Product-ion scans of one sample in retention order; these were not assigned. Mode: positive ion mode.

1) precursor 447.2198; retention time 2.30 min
121.1005 811
127.0381 435
131.0506 396
149.0963 311
167.1031 282
197.1141 668
221.1380 252
293.1332 242
311.1471 999
429.2757 757

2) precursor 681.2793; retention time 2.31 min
148.0741 186
207.0642 194
259.1057 999
260.1131 194
301.1151 793
319.1282 947
337.1374 820
339.1440 206
345.1499 230
663.2617 234

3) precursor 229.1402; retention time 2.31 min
115.0729 63
127.0468 65
160.9733 65
164.0197 68
177.1330 56
193.1566 33
194.1282 79
204.9593 26
229.1407 999

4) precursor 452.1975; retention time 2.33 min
127.0375 634
136.0731 444
137.1362 301
146.0590 357
167.1356 333
255.1353 285
306.1133 285
429.1949 420
440.1949 285
452.1967 999

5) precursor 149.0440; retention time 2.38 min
75.0264 60
91.0566 25
133.0134 263
149.0429 999

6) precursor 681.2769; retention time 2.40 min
204.0637 208
259.1067 480
260.1106 110
301.1153 698
302.1182 112
319.1259 734
320.1315 177
337.1378 999
338.1361 147
345.1454 152

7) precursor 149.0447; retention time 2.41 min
91.0430 86
113.0219 148
116.0004 142
123.9725 191
124.0770 105
130.0204 333
133.0122 247
141.0879 160
149.0465 999

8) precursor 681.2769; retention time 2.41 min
175.0352 166
204.0647 269
207.0636 286
214.0868 192
249.1096 240
259.1082 753
301.1161 739
319.1290 736
320.1322 386
337.1414 999

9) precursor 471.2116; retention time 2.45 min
85.0304 85
133.1019 100
160.0764 132
163.0409 103
209.1513 129
325.0780 91
325.1398 149
355.1057 78
438.2282 78
471.2104 999

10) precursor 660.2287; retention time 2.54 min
301.1639 187
309.0768 218
321.0756 425
339.0874 539
351.0850 520
453.1145 265
471.1259 259
657.3651 902
658.3689 344
660.2306 999

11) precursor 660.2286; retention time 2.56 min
339.0795 241
351.0830 656
453.1138 249
455.1417 194
496.1519 178
604.2762 170
657.2543 233
657.3613 991
658.3666 541
660.2318 999

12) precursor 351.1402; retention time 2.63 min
126.9977 347
171.1330 60
243.0437 86
247.1268 760
248.1244 66
265.1429 194
271.0572 86
307.0265 64
349.2768 68
351.1411 999

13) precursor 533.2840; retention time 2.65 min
103.0735 214
133.0843 279
177.0521 97
177.1102 113
205.0836 77
207.0660 86
309.1982 80
319.2234 104
517.3185 612
533.2833 999

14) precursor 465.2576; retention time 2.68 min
149.0958 197
160.0744 466
161.0790 83
175.1105 80
301.0656 119
303.0867 108
323.9778 80
420.2029 97
463.2159 76
465.2585 999

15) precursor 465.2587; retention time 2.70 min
127.0382 39
160.0757 168
177.0564 45
286.0494 57
301.0757 131
302.0778 101
303.0883 54
311.1479 39
315.0771 42
465.2596 999

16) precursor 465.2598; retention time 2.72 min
127.0371 37
145.0255 71
153.0159 88
160.0748 97
177.0527 102
303.0847 437
304.0922 64
305.0914 63
420.1993 44
465.2594 999

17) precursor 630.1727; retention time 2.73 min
129.0532 120
153.0186 183
177.0542 174
303.0863 999
304.0874 246
431.1298 112
449.1459 225
465.1385 303
476.1154 258
630.1659 132

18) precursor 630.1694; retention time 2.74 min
85.0272 106
153.0168 144
177.0526 111
301.0679 76
303.0853 999
304.0886 149
449.1425 191
465.1372 186
476.1154 153
630.1714 107

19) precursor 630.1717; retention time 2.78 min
147.0643 114
153.0183 161
177.0534 200
303.0865 999
304.0887 314
377.0532 167
449.1432 280
465.1363 242
476.1145 292
630.1692 117

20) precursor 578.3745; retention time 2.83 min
99.0471 140
177.0562 229
178.0572 136
184.0696 184
205.1314 173
397.2364 144
433.1049 173
561.3516 214
562.3510 147
578.3726 999

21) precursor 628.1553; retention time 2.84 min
121.0968 570
287.2356 999
301.0686 648
303.0851 640
304.0958 468
305.2473 648
333.1055 578
341.2610 656
359.2749 437
465.1473 453

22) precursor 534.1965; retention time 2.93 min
121.1006 97
132.0473 90
167.1052 117
177.0535 126
178.0485 243
206.0435 999
207.0396 159
312.1529 99
516.1843 692
517.1863 370

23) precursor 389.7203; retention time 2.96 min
86.0991 181
87.0425 230
97.0255 152
133.0833 176
176.9877 176
222.1388 171
313.1246 171
354.7065 186
387.1975 220
389.7223 999

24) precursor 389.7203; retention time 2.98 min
138.1241 168
146.0932 127
234.1308 127
306.1837 123
340.2021 482
340.7059 147
347.1851 133
354.2014 147
375.7197 233
389.7184 999

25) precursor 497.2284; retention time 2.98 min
109.1047 99
160.0750 259
234.1120 110
251.1647 102
268.1130 99
311.1455 134
334.0929 211
494.2317 187
495.1888 134
497.2239 999

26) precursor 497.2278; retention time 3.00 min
81.0679 295
126.1019 170
133.1032 230
135.1129 240
193.1555 180
315.2513 280
395.7544 195
451.1645 195
455.1997 255
497.2226 999

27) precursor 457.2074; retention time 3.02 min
137.0947 246
147.0461 246
149.0999 272
174.0998 163
189.1278 999
190.1324 223
207.0649 155
209.1511 469
227.1682 212
279.0361 155

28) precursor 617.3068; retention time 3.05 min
133.0975 70
160.0739 139
187.1109 55
200.0689 55
205.1251 63
215.1129 69
233.1125 48
306.0826 59
317.0638 63
617.3058 999

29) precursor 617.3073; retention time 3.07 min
103.0393 136
118.0865 150
145.0291 129
171.0993 122
184.0711 125
598.2069 190
614.2053 136
614.2368 208
615.3332 233
617.3062 999

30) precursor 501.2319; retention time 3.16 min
109.0280 194
121.0983 333
147.0516 184
205.1579 278
217.1555 358
233.1490 184
237.1768 214
253.1774 999
499.2145 393
501.2286 229

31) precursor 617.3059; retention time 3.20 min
89.0608 124
103.0743 140
133.0865 189
159.1103 124
233.0018 140
327.2935 132
328.1137 124
488.1115 128
615.3323 148
617.3082 999

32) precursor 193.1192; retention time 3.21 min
89.0650 175
123.9652 78
153.0075 115
166.9869 87
168.9658 55
193.1221 999

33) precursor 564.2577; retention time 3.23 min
145.0251 80
162.0215 117
177.0531 387
179.0466 188
193.1251 213
233.0584 163
239.1652 107
308.0898 999
309.0924 191
546.2504 169

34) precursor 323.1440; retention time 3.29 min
95.0837 119
105.0925 140
141.1279 110
143.1455 135
178.1236 127
178.9782 114
191.0184 106
207.0650 300
315.1518 174
323.1457 999

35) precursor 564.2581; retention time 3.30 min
145.0291 105
177.0558 167
193.1200 142
207.0674 133
239.1648 97
255.0656 999
256.0686 179
308.0917 627
309.0885 124
417.1271 280

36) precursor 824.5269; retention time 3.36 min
133.0865 680
153.0620 431
177.1100 405
273.1417 456
395.1725 646
609.4199 732
627.4339 525
645.4208 534
821.2014 353
824.5170 999

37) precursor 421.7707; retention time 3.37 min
89.0591 999
103.0759 403
133.0829 245
147.0983 333
177.0549 202
177.1110 460
184.1180 237
206.1286 263
221.1340 280
419.2543 355

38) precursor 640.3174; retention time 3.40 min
207.0658 44
207.1390 54
281.1731 999
282.1727 116
283.1790 45
316.0577 160
331.0804 332
332.0894 46
443.2256 41

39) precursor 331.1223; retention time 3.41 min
124.0786 104
156.0354 93
179.0683 104
187.0889 210
189.1654 81
250.0935 446
281.1074 298
299.1158 146
311.0628 104
331.1208 999

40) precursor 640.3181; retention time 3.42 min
207.0645 110
281.1740 999
282.1759 288
316.0524 91
331.0777 438
332.0825 158
333.0885 81
443.2324 96
637.1655 173
637.2950 79

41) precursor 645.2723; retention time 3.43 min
123.0785 86
133.0850 84
154.0724 71
175.0329 96
177.0523 80
269.1266 121
501.8656 71
615.2994 75
643.3035 182
645.2735 999

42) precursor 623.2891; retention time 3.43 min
145.0970 124
161.1314 100
207.1320 115
243.1141 107
271.2318 127
281.1728 999
282.1720 249
303.2330 102
307.1563 93
337.1109 112

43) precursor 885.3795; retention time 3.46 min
146.0586 65
157.0973 78
167.0733 34
185.0954 36
217.1347 35
286.1000 36
312.1345 52
330.1446 76
385.1739 75
885.3810 999

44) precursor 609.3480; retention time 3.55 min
121.1001 160
123.1153 234
151.1101 137
207.0645 249
289.2404 188
305.2470 232
307.2580 999
308.2679 213
323.2504 171
325.2833 175

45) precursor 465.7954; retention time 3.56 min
89.0596 999
103.0735 515
129.0666 165
133.0843 757
173.0965 304
188.1092 177
199.1277 403
243.1523 215
265.1573 181
337.1475 173

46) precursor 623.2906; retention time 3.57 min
147.1148 56
207.1371 110
281.1738 999
282.1777 228
299.1834 460
300.1885 75
323.2585 62

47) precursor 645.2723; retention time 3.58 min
204.0656 38
243.1120 77
285.1235 68
303.1355 62
331.1211 32
483.2185 116
484.2281 29
544.6531 27
642.7705 37
645.2722 999

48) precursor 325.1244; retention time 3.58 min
109.1006 140
116.9835 101
158.9966 168
170.0594 128
177.0662 101
239.1319 162
242.1124 110
306.1317 162
314.1462 107
325.1274 999

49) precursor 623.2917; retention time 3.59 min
135.1181 57
147.1134 97
207.1363 109
281.1375 70
281.1730 999
282.1738 288
299.1854 452
305.2487 63
307.2618 71
323.2585 118

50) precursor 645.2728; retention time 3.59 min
193.0800 69
204.0662 114
243.1101 126
285.1240 126
303.1321 280
304.1320 92
326.1307 69
376.7426 70
483.2210 176
645.2714 999

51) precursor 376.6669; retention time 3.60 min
184.0686 31
237.0799 31
253.1232 29
340.6579 134
353.6636 32
354.6548 351
355.1572 64
362.6715 50
368.1576 39
376.6683 999

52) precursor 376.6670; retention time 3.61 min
127.0380 64
261.1166 66
264.1141 74
292.1300 86
312.1465 140
354.6518 548
355.1606 223
362.6744 150
374.9092 68
376.6669 999

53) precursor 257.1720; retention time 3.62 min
105.0326 25
141.0909 38
149.0960 108
153.0882 47
195.1009 63
238.0195 44
241.1497 44
244.1176 51
257.1706 999

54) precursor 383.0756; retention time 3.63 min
105.0334 999
106.0378 60
117.0896 310
175.1310 310
229.0456 70
233.1720 179
234.1787 68
367.2684 466
368.2724 199
383.0713 155

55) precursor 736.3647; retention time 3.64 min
145.0278 152
165.0963 173
167.1075 189
222.0925 165
347.0647 156
381.2087 156
589.1476 177
664.3428 233
692.3359 245
736.3696 999

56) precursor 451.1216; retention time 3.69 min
167.1470 76
185.1524 76
203.0731 85
205.0886 82
225.0982 104
269.1822 87
307.1497 135
372.1654 90
405.2150 254
451.1208 999

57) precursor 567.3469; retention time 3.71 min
85.0298 180
121.0979 218
145.0504 173
224.1048 192
242.1071 323
258.1560 210
327.2105 293
355.1974 687
356.1892 233
567.3553 999

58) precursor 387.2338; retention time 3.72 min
109.0998 24
194.0711 19
207.0632 32
361.1923 16
368.2666 22
376.0937 18
376.1728 15
384.0603 19
385.2206 44
387.2339 999

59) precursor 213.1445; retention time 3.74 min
133.0783 105
167.1415 64
178.1324 86
181.0888 71
186.0882 109
194.1642 90
195.1252 116
213.1445 999

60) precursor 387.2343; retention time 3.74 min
171.0483 24
173.0746 18
173.1032 18
195.0918 21
257.1018 19
275.1978 19
277.2201 29
309.0983 27
327.0873 20
387.2330 999

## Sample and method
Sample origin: Citrus sinensis
Mass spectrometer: maXis 4G
Study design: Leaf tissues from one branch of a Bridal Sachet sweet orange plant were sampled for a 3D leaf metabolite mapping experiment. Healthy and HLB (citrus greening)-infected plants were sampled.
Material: leaf
Extract: ethanol (100%)
Title: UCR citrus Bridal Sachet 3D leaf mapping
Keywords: citrus, orange, HLB, greening, leaf
